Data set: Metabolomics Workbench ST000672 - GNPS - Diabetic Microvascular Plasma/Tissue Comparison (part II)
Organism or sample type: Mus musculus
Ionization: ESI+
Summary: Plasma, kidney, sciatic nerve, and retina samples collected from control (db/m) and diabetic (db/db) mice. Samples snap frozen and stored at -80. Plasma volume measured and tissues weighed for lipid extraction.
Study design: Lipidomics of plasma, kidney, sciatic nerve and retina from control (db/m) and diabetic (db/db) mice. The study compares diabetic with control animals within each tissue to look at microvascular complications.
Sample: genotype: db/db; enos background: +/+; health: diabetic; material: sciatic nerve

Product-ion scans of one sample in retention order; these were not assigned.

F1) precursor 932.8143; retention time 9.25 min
(184.074, 7) (603.534, 3) (615.497, 4) (845.683, 3) (873.712, 13) (874.716, 100) (881.759, 3) (894.690, 3) (897.753, 3)

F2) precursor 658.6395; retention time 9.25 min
(360.354, 15) (640.628, 100)

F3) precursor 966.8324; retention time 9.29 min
(264.269, 11) (530.530, 7) (548.540, 22) (566.560, 2) (649.512, 2) (931.787, 4) (948.819, 100) (966.827, 72)

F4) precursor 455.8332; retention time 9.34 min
(163.011, 2) (321.210, 100) (339.216, 3) (407.322, 16) (455.836, 36)

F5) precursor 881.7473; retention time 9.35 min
(184.074, 21) (578.518, 7) (597.490, 5) (599.502, 11) (698.619, 12) (740.661, 11) (822.605, 22) (838.634, 10) (846.762, 6) (863.731, 5) (864.672, 29) (868.674, 5) (872.708, 98) (873.707, 100)

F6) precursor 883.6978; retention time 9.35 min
(184.073, 11) (601.515, 2) (711.628, 8) (835.617, 12) (872.706, 100) (873.712, 13)

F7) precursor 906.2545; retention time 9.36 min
(221.088, 3) (281.053, 4) (341.019, 7) (355.067, 13) (429.090, 20) (503.114, 3) (504.350, 5) (588.520, 5) (604.542, 4) (847.615, 3) (870.770, 14) (889.682, 4) (894.681, 5) (906.248, 100)

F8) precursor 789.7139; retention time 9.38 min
(184.074, 87) (489.393, 21) (490.398, 38) (491.408, 50) (492.412, 74) (494.428, 26) (517.424, 24) (518.427, 54) (573.487, 29) (574.489, 100) (576.507, 31) (600.508, 36) (602.522, 62) (772.649, 51)

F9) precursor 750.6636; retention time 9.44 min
(88.114, 5) (339.290, 3) (423.346, 11) (451.377, 13) (453.392, 10) (477.393, 17) (479.403, 3) (521.450, 4) (549.492, 5) (563.499, 3) (575.501, 12) (577.521, 13) (631.561, 15) (750.657, 100)

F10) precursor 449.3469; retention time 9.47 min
(59.063, 67) (305.252, 4) (321.217, 4) (449.342, 100)

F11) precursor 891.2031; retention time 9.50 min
(575.503, 25) (577.519, 57) (578.520, 10) (591.496, 70) (592.501, 11) (593.515, 15) (603.531, 11) (617.512, 100) (618.514, 19) (619.527, 10) (872.707, 7) (873.748, 30) (874.750, 8) (887.724, 6)

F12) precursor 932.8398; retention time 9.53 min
(59.063, 5) (184.074, 9) (601.520, 5) (603.532, 18) (615.534, 30) (617.550, 2) (633.511, 11) (844.675, 5) (845.685, 43) (873.717, 12) (874.716, 100) (879.785, 3) (897.791, 52) (915.780, 2)

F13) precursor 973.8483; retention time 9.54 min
(184.074, 13) (872.710, 77) (886.726, 100) (973.852, 55)

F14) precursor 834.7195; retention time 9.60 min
(88.114, 13) (184.073, 6) (523.479, 3) (549.486, 7) (551.514, 3) (561.445, 5) (575.505, 42) (577.518, 100) (603.535, 47) (605.549, 15) (649.518, 3) (747.600, 3) (817.668, 4) (817.702, 6)

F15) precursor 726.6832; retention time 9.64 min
(339.288, 17) (340.292, 14) (341.299, 7) (388.259, 5) (425.377, 15) (426.401, 17) (427.405, 16) (453.392, 13) (551.501, 9) (585.522, 6) (607.564, 8) (691.649, 100) (709.665, 5) (726.673, 66)

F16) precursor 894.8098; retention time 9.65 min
(575.503, 18) (577.518, 36) (595.470, 17) (596.476, 30) (597.484, 100) (598.490, 29) (599.498, 75) (600.507, 19) (601.509, 24) (603.534, 17) (605.549, 20) (711.624, 30) (835.615, 50) (877.723, 87)

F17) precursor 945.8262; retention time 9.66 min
(184.074, 11) (600.508, 2) (601.518, 5) (602.522, 7) (645.542, 3) (646.547, 9) (648.562, 5) (844.671, 29) (858.692, 38) (872.705, 9) (886.725, 5) (887.727, 77) (910.787, 2) (945.815, 100)

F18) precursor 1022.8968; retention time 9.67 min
(264.269, 1) (284.293, 1) (427.303, 1) (561.522, 1) (578.587, 18) (596.597, 42) (603.588, 2) (604.594, 4) (606.616, 2) (622.608, 6) (624.627, 3) (650.643, 2) (1004.878, 13) (1022.891, 100)

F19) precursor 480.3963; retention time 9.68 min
(88.114, 100) (89.117, 44) (97.100, 2) (339.271, 2) (339.296, 34) (372.958, 4) (372.987, 5)

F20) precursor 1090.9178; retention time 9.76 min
(264.271, 3) (628.604, 14) (630.619, 3) (646.613, 12) (648.628, 3) (1072.910, 100) (1090.916, 73)

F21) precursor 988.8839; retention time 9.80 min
(88.114, 5) (184.074, 8) (873.711, 9) (887.724, 18) (900.730, 14) (901.743, 100) (988.870, 57)

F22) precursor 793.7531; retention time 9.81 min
(493.425, 31) (494.429, 48) (495.441, 50) (496.443, 73) (519.440, 47) (520.443, 80) (521.455, 48) (522.458, 81) (547.471, 49) (548.474, 96) (550.490, 20) (575.503, 44) (576.505, 100) (604.538, 25)

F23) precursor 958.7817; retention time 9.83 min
(184.073, 8) (601.520, 2) (659.559, 3) (871.701, 15) (900.738, 100)

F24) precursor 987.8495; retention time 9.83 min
(184.073, 7) (872.706, 10) (886.725, 13) (900.741, 100) (987.844, 9)

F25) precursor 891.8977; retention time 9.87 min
(88.114, 100) (89.117, 31) (575.504, 11) (577.513, 47) (578.523, 83) (591.503, 11) (592.503, 21) (602.523, 11) (604.532, 20) (617.515, 17) (618.514, 43) (856.748, 10) (874.757, 36) (876.716, 9)

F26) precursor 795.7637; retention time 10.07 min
(495.440, 18) (496.444, 29) (521.456, 53) (522.460, 100) (523.472, 31) (524.475, 56) (549.488, 29) (550.491, 79) (551.502, 5) (552.507, 13) (577.519, 14) (578.522, 36) (606.554, 3) (778.701, 3)

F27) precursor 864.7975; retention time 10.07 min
(88.114, 19) (550.501, 1) (551.506, 2) (561.488, 1) (563.483, 1) (575.509, 1) (576.503, 1) (577.515, 2) (585.498, 1) (591.498, 2) (605.552, 3) (804.710, 1) (847.731, 2) (864.793, 100)

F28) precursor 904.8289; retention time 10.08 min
(60.085, 1) (102.130, 54) (622.490, 1) (624.504, 2) (904.825, 100)

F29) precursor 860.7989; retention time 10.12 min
(184.073, 5) (561.485, 85) (562.490, 4) (563.501, 100) (573.485, 22) (575.501, 75) (577.514, 9) (587.501, 53) (589.518, 49) (601.515, 55) (603.527, 6) (605.541, 5) (825.728, 3) (843.739, 19)

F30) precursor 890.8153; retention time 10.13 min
(88.114, 17) (575.498, 1) (577.517, 1) (578.513, 1) (579.535, 1) (591.494, 1) (605.553, 1) (616.489, 1) (617.499, 1) (789.610, 1) (830.723, 1) (855.737, 1) (873.741, 4) (890.806, 100)

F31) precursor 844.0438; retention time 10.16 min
(124.998, 10) (184.072, 100) (185.076, 5) (548.490, 7) (561.472, 9) (573.507, 9) (575.491, 6) (576.506, 9) (587.500, 16) (659.587, 12)

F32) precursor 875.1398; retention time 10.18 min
(573.487, 8) (574.491, 25) (575.499, 75) (576.505, 82) (577.509, 100) (578.520, 11) (579.524, 12) (599.502, 14) (600.506, 51) (601.511, 82) (602.522, 18) (603.527, 29) (839.738, 7) (857.748, 52)

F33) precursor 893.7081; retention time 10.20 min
(88.113, 18) (89.117, 2) (577.512, 1) (578.526, 1) (834.590, 1) (890.840, 1) (890.974, 1) (893.696, 100)

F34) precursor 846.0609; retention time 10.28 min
(184.072, 98) (185.078, 14) (523.471, 55) (547.455, 8) (548.474, 36) (549.486, 100) (551.503, 80) (573.494, 31) (574.483, 18) (575.497, 9) (576.511, 17) (577.517, 81) (600.518, 10) (661.610, 14)

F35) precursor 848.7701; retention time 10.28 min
(239.237, 7) (263.237, 6) (265.252, 6) (313.273, 6) (547.471, 5) (549.484, 100) (551.500, 59) (575.499, 93) (577.074, 8) (577.514, 96) (603.530, 47) (831.740, 22) (846.059, 8) (848.764, 66)

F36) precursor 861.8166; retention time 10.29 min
(561.485, 38) (562.492, 71) (563.500, 56) (564.506, 95) (574.490, 31) (575.500, 43) (576.507, 80) (578.522, 43) (587.501, 46) (588.504, 100) (590.520, 29) (602.520, 52) (604.536, 28) (844.744, 36)

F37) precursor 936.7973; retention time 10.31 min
(102.129, 9) (103.132, 4) (589.515, 3) (591.533, 10) (603.540, 9) (617.530, 3) (637.517, 6) (639.521, 3) (649.517, 3) (854.720, 19) (919.729, 2) (919.783, 8) (919.828, 2) (936.796, 100)

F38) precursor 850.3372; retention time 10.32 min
(549.485, 9) (550.490, 18) (551.500, 23) (552.506, 35) (553.509, 13) (575.502, 41) (576.506, 100) (577.511, 44) (578.520, 19) (579.524, 7) (604.535, 4)

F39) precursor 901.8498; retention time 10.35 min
(263.237, 5) (265.253, 4) (266.256, 2) (339.290, 5) (340.293, 3) (600.505, 3) (601.516, 75) (602.520, 100) (603.533, 48) (604.534, 68) (866.765, 7) (884.774, 47) (898.921, 5)

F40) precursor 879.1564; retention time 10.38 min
(575.501, 5) (576.503, 17) (577.510, 48) (578.515, 96) (579.520, 100) (580.527, 41) (581.532, 24) (602.522, 13) (603.526, 37) (604.529, 69) (605.534, 58) (606.547, 6) (607.550, 4) (861.770, 16)

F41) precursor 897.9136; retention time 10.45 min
(549.479, 3) (552.508, 5) (576.496, 4) (597.484, 13) (598.488, 25) (599.500, 52) (600.504, 100) (601.515, 11) (602.517, 24) (880.738, 65) (894.862, 4) (894.901, 4)

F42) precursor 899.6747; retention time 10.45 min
(263.236, 2) (599.501, 39) (600.505, 72) (601.517, 56) (602.521, 100) (603.530, 5) (604.533, 9) (864.752, 4) (882.758, 53)

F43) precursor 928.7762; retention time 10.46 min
(599.496, 7) (600.505, 17) (601.515, 45) (602.522, 22) (603.529, 39) (604.537, 29) (605.541, 27) (627.530, 22) (628.538, 51) (629.544, 100) (630.553, 38) (631.559, 62) (893.781, 13) (911.796, 79)

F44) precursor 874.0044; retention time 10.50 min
(184.073, 66) (185.077, 9) (573.487, 20) (574.487, 45) (575.502, 58) (576.508, 100) (577.518, 6) (578.520, 9) (599.503, 26) (600.508, 52) (601.518, 17) (602.524, 44) (856.743, 46) (870.944, 3)

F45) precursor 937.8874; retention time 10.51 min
(60.086, 1) (102.128, 18) (103.133, 6) (104.132, 1) (599.521, 1) (855.738, 14) (937.879, 100)

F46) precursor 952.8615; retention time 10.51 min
(315.266, 7) (339.286, 8) (577.518, 11) (601.516, 9) (603.530, 69) (605.547, 13) (625.521, 12) (627.529, 12) (629.542, 14) (651.524, 15) (653.551, 100) (655.565, 20) (679.564, 12) (935.803, 80)

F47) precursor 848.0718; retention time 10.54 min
(547.463, 12) (548.472, 25) (549.486, 64) (550.492, 74) (551.493, 14) (552.495, 17) (573.488, 27) (574.492, 54) (575.504, 65) (576.508, 100) (577.519, 14) (602.521, 15) (760.593, 17) (830.735, 26)

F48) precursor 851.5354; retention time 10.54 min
(549.485, 3) (550.491, 5) (551.502, 34) (552.505, 50) (577.517, 74) (578.521, 100) (580.534, 3) (834.758, 3) (849.065, 2)

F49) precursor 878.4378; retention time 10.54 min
(265.252, 2) (575.503, 3) (576.506, 9) (577.517, 48) (578.521, 100) (579.524, 49) (580.535, 5) (581.539, 2) (603.533, 26) (604.537, 68) (605.541, 38) (606.554, 3) (860.775, 3) (861.776, 4)

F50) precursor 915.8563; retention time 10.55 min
(592.538, 5) (599.506, 14) (600.506, 33) (601.518, 32) (602.518, 58) (604.533, 15) (615.533, 44) (616.534, 87) (617.548, 46) (618.553, 100) (620.561, 8) (627.538, 5) (629.563, 6) (898.790, 50)

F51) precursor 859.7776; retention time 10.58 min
(184.073, 8) (313.272, 1) (575.502, 12) (577.517, 65) (579.534, 17) (602.526, 1) (603.534, 44) (605.546, 3) (841.760, 4) (859.769, 100)

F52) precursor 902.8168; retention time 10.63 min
(263.237, 7) (265.252, 6) (339.289, 6) (575.501, 10) (577.516, 7) (601.514, 76) (603.529, 100) (605.142, 6) (605.544, 52) (629.547, 16) (867.775, 6) (885.784, 40) (899.932, 6) (902.809, 70)

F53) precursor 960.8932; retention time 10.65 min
(88.114, 27) (102.129, 16) (872.709, 1) (873.708, 6) (957.816, 2) (960.888, 100)

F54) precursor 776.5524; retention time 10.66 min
(133.104, 2) (184.078, 2) (294.319, 2) (385.272, 56) (387.284, 3) (390.280, 2) (392.292, 23) (591.534, 2) (635.559, 1) (661.612, 17) (758.545, 5) (759.567, 2) (776.553, 100)

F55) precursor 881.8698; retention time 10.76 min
(577.518, 13) (578.523, 50) (579.527, 99) (580.532, 100) (581.542, 71) (582.544, 52) (605.551, 10) (606.555, 46) (607.558, 93) (608.561, 81) (864.799, 4) (879.001, 2)

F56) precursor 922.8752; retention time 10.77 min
(88.114, 12) (577.519, 9) (578.527, 5) (579.539, 3) (580.544, 2) (601.514, 5) (605.550, 3) (606.547, 6) (621.579, 2) (623.509, 2) (625.523, 3) (862.807, 2) (905.763, 7) (922.868, 100)

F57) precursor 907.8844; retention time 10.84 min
(577.516, 6) (578.520, 9) (603.533, 8) (604.538, 31) (605.544, 77) (606.550, 100) (607.558, 75) (608.562, 70) (609.573, 10) (610.575, 8) (633.575, 8) (634.581, 11) (890.812, 6) (904.938, 4)

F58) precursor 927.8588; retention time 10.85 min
(599.502, 17) (600.505, 32) (601.519, 28) (602.523, 47) (603.533, 20) (604.538, 33) (606.552, 11) (626.526, 10) (627.536, 49) (628.536, 100) (629.551, 43) (630.551, 97) (892.784, 10) (910.789, 95)

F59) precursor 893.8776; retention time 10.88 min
(577.518, 38) (578.521, 68) (579.534, 5) (580.534, 8) (591.534, 49) (592.537, 89) (593.548, 57) (594.552, 100) (605.549, 42) (606.552, 83) (619.565, 39) (620.569, 82) (876.803, 5) (890.974, 4)

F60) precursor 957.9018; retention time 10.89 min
(599.500, 21) (600.503, 37) (601.518, 20) (602.521, 36) (629.549, 9) (630.552, 15) (632.564, 9) (656.567, 9) (657.580, 24) (658.584, 55) (659.593, 50) (660.599, 100) (662.613, 8) (940.835, 59)

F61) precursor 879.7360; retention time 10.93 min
(577.518, 51) (578.522, 97) (579.529, 64) (580.535, 82) (597.486, 3) (603.537, 3) (604.535, 12) (605.548, 60) (606.552, 100) (623.498, 3) (862.784, 4) (876.984, 3)

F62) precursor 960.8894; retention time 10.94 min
(102.129, 11) (603.534, 3) (604.540, 6) (605.540, 5) (632.567, 3) (633.571, 3) (659.597, 3) (660.600, 11) (661.604, 13) (662.617, 2) (663.622, 2) (873.710, 11) (943.856, 2) (960.887, 100)

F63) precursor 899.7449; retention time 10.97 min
(263.234, 2) (599.502, 38) (600.505, 73) (601.519, 53) (602.521, 100) (603.532, 6) (604.536, 10) (864.752, 5) (882.761, 53) (896.923, 3)

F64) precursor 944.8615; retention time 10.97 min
(88.114, 10) (573.484, 3) (575.498, 2) (601.517, 15) (603.534, 2) (617.550, 2) (629.547, 1) (631.564, 2) (645.579, 17) (647.595, 17) (671.596, 2) (673.610, 3) (927.831, 3) (944.858, 100)

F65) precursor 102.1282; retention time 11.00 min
(53.006, 2) (57.074, 1) (58.069, 14) (60.048, 38) (60.085, 46) (72.084, 3) (74.099, 9) (102.130, 100)

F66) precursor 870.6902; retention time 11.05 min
(184.072, 100) (571.470, 21) (573.485, 98) (573.560, 18) (575.504, 46) (597.491, 34) (599.501, 55) (601.518, 7) (685.612, 16) (752.720, 11) (825.814, 16) (835.706, 13) (853.723, 60) (853.790, 5)

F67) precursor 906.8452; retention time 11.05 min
(577.518, 11) (579.530, 2) (603.535, 2) (604.537, 8) (605.548, 66) (606.553, 13) (607.561, 43) (633.580, 14) (889.815, 2) (903.938, 2) (906.837, 100)

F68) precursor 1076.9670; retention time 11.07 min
(521.464, 4) (523.481, 3) (547.470, 13) (549.493, 14) (551.500, 17) (575.501, 5) (577.525, 8) (777.697, 3) (803.701, 18) (991.875, 3) (999.771, 4) (1058.920, 8) (1059.947, 6) (1076.971, 100)

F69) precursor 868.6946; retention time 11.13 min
(184.074, 100) (567.570, 36) (568.566, 38) (573.497, 29) (579.530, 40) (580.529, 62) (581.542, 68) (594.587, 29) (608.581, 30) (683.600, 77) (794.776, 36) (795.779, 66) (809.589, 42) (851.814, 31)

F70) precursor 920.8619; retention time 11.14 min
(88.114, 5) (549.486, 3) (577.517, 15) (591.533, 3) (605.549, 18) (607.561, 1) (619.565, 20) (621.580, 27) (633.579, 2) (647.596, 19) (649.612, 2) (675.625, 1) (903.839, 1) (920.859, 100)

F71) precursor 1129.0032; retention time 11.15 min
(261.220, 2) (573.487, 14) (575.503, 14) (577.518, 13) (599.499, 10) (601.517, 5) (603.533, 5) (829.718, 12) (831.740, 3) (837.728, 4) (855.740, 51) (857.747, 2) (1111.982, 3) (1129.007, 100)

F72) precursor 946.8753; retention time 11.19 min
(88.113, 12) (575.501, 14) (577.518, 1) (589.517, 1) (603.533, 6) (619.563, 1) (645.578, 3) (647.594, 10) (649.612, 13) (673.610, 15) (675.625, 3) (929.841, 1) (943.853, 1) (946.875, 100)

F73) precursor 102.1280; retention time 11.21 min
(57.074, 2) (58.068, 16) (59.900, 1) (60.048, 48) (60.085, 42) (72.084, 3) (74.098, 9) (102.130, 100)

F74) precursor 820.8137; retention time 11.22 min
(491.482, 10) (505.497, 17) (521.457, 28) (521.529, 29) (523.470, 51) (547.470, 100) (547.541, 45) (549.486, 65) (549.559, 60) (561.560, 20) (563.574, 27) (575.501, 84) (575.571, 7) (733.561, 7)

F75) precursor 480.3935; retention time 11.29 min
(88.113, 28) (89.117, 9) (265.251, 2) (339.290, 100) (480.398, 26)

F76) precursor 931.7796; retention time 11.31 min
(601.520, 4) (602.518, 9) (603.531, 33) (604.535, 59) (606.549, 4) (629.549, 6) (630.554, 13) (631.565, 48) (632.567, 100) (633.581, 8) (634.582, 19) (844.676, 9) (873.712, 6) (914.820, 11)

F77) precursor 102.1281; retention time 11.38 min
(53.005, 1) (57.073, 2) (58.069, 17) (60.048, 73) (60.085, 28) (72.084, 3) (74.099, 9) (102.130, 100)

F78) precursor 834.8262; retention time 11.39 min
(519.510, 14) (535.543, 31) (537.518, 13) (547.542, 4) (561.493, 10) (561.558, 38) (563.504, 5) (563.575, 50) (575.501, 8) (575.574, 4) (577.518, 13) (577.585, 8) (591.606, 6) (834.820, 100)

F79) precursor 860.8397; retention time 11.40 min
(517.495, 4) (533.526, 4) (561.489, 5) (561.559, 18) (563.506, 7) (563.575, 28) (575.501, 6) (587.513, 6) (587.573, 10) (589.590, 35) (601.515, 5) (603.533, 5) (675.629, 8) (860.835, 100)

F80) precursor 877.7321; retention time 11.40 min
(265.252, 2) (575.499, 8) (576.505, 14) (577.517, 65) (578.520, 100) (579.530, 6) (580.535, 10) (603.532, 41) (604.536, 77) (605.546, 2) (606.551, 4) (860.774, 7) (874.997, 3)

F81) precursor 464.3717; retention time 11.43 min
(74.098, 59) (88.112, 18) (102.130, 9) (292.291, 2) (307.188, 2) (341.018, 2) (342.018, 2) (343.024, 7) (431.082, 8) (447.114, 3) (447.131, 5) (447.257, 2) (447.341, 2) (464.371, 100)

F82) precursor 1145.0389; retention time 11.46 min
(573.473, 2) (577.518, 14) (579.536, 2) (587.484, 2) (587.503, 4) (589.517, 4) (591.530, 6) (601.515, 3) (603.536, 4) (605.547, 10) (615.536, 10) (862.805, 3) (871.769, 22) (1145.036, 100)

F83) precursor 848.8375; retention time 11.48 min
(505.497, 3) (519.513, 5) (533.528, 8) (549.487, 28) (549.557, 9) (551.502, 36) (561.559, 5) (563.575, 5) (575.503, 100) (575.573, 7) (577.517, 27) (577.590, 21) (589.590, 3) (603.531, 5)

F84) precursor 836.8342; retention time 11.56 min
(493.497, 7) (507.513, 11) (521.527, 13) (535.546, 9) (537.521, 14) (549.559, 21) (551.500, 3) (563.573, 95) (577.521, 8) (577.590, 19) (591.606, 6) (653.594, 4) (777.596, 9) (836.839, 100)

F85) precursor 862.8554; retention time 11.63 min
(519.512, 10) (533.529, 14) (547.543, 11) (561.560, 5) (563.505, 4) (563.574, 33) (575.576, 11) (577.591, 11) (589.521, 4) (589.590, 20) (591.606, 55) (603.606, 3) (845.827, 4) (862.856, 100)

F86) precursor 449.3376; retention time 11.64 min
(59.063, 50) (84.081, 1) (88.112, 5) (102.129, 6) (156.085, 3) (350.333, 4) (366.211, 2) (366.224, 2) (372.258, 1) (388.929, 1) (389.024, 1) (389.113, 1) (431.975, 1) (449.339, 100)

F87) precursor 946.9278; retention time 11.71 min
(88.113, 14) (577.520, 6) (591.569, 11) (603.531, 12) (605.549, 5) (617.583, 4) (619.601, 96) (645.614, 13) (647.629, 100) (649.627, 7) (659.597, 12) (673.645, 26) (675.655, 4) (929.886, 20)

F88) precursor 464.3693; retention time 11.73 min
(74.098, 59) (88.113, 15) (102.129, 6) (207.032, 3) (341.030, 2) (342.021, 2) (343.021, 6) (377.240, 3) (429.098, 5) (431.084, 8) (447.094, 7) (447.120, 9) (447.267, 2) (464.374, 100)

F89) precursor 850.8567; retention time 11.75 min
(535.545, 3) (549.488, 3) (551.503, 40) (563.576, 5) (576.505, 6) (577.518, 100) (577.590, 4) (579.527, 3) (591.607, 3)

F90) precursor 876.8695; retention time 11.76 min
(533.528, 6) (547.546, 5) (561.559, 5) (575.503, 13) (576.507, 6) (577.519, 100) (577.592, 5) (579.530, 11) (589.590, 7) (591.605, 6) (602.521, 5) (603.534, 73) (605.622, 17) (859.769, 6)

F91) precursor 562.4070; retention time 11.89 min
(88.113, 100) (102.128, 11) (421.373, 7) (482.404, 3)
